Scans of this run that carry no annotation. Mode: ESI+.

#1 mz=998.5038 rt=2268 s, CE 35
+++ [40-100%]: 570.368,865.473. ++ [10-40%]: 657.377,847.507,980.468. + [0-10%]: 524.371,734.406,752.416,760.425,786.262.

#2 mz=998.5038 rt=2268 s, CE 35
+++ [40-100%]: 570.362,571.448,865.483,866.498. ++ [10-40%]: 657.360,658.406,847.421,848.521,981.653. + [0-10%]: 524.178,525.346,735.377,752.499,753.507,786.419,787.477,980.767.

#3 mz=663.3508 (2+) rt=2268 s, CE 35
+++ [40-100%]: 865.516,1179.618,1180.573. ++ [10-40%]: 429.181,461.229,521.108,590.846,654.653,752.467,866.582,897.549,898.565,984.611,985.626,1181.734. + [0-10%]: 342.115,462.287,574.298,575.292,581.715,645.769,646.608,753.484,867.532,979.687,980.646,1041.561,1080.552,1081.543,1161.585,1162.699.

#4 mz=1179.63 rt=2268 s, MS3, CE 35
+++ [40-100%]: 1161.583. ++ [10-40%]: 1143.641,1162.536. + [0-10%]: 638.408,838.541,937.514,967.623,1030.476,1066.246,1134.663,1144.710,1151.514.

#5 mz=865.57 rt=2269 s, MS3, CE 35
+++ [40-100%]: 847.531. ++ [10-40%]: 649.522,732.376,734.362. + [0-10%]: 324.321,437.274,439.534,635.306,681.468,718.379,736.663,752.505,760.198,766.526,829.518,837.421.

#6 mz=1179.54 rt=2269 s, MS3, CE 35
+++ [40-100%]: 1161.549. ++ [10-40%]: 1135.688,1162.561. + [0-10%]: 634.185,725.981,739.611,751.525,937.040,961.630,963.708,964.568,1066.568,1143.816.

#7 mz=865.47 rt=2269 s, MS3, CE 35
+++ [40-100%]: 847.530. ++ [10-40%]: 437.350,649.398,734.286,752.678,837.652. + [0-10%]: 536.406,635.324,653.346,667.395,681.544,718.421,732.017,732.723,760.383,778.717,820.193,829.497.

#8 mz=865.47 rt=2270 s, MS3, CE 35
+++ [40-100%]: 847.588. ++ [10-40%]: 649.474. + [0-10%]: 324.211,437.235,552.332,605.370,635.195,667.565,681.314,732.688,734.448,748.471,752.515,760.602,829.553,837.581.

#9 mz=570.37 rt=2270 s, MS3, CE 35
+++ [40-100%]: 324.176,409.382,437.287,473.335. ++ [10-40%]: 455.331. + [0-10%]: 195.133,227.055,306.197,340.253,483.261,552.272.

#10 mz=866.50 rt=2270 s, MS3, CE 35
+++ [40-100%]: 848.611. ++ [10-40%]: 537.307,649.567,650.462,654.380,733.513,735.493,737.292,820.400,847.892. + [0-10%]: 324.144,331.296,405.383,438.000,507.064,508.236,606.076,636.540,648.542,668.535,719.554,753.378,760.595,761.504,769.580,779.582,821.801,830.366,838.583.

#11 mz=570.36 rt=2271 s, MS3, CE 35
+++ [40-100%]: 409.293,437.277,473.393. ++ [10-40%]: 324.288,340.144. + [0-10%]: 195.052,197.106,227.063,306.392,325.219,410.421,438.387,455.442,474.386,552.237.

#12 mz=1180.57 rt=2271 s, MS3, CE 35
+++ [40-100%]: 1161.676,1162.592. ++ [10-40%]: 1144.560. + [0-10%]: 638.466,820.858,838.468,850.403,920.672,949.768,964.503,1048.621,1050.648,1127.239,1143.492,1163.565.

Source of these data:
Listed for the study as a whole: food metagenome, blank sample
Mass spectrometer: LTQ-FT (Thermo Fisher Scientific)
Sample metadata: organism: food metagenome; food: Lactic acid bacteria beverages
Project: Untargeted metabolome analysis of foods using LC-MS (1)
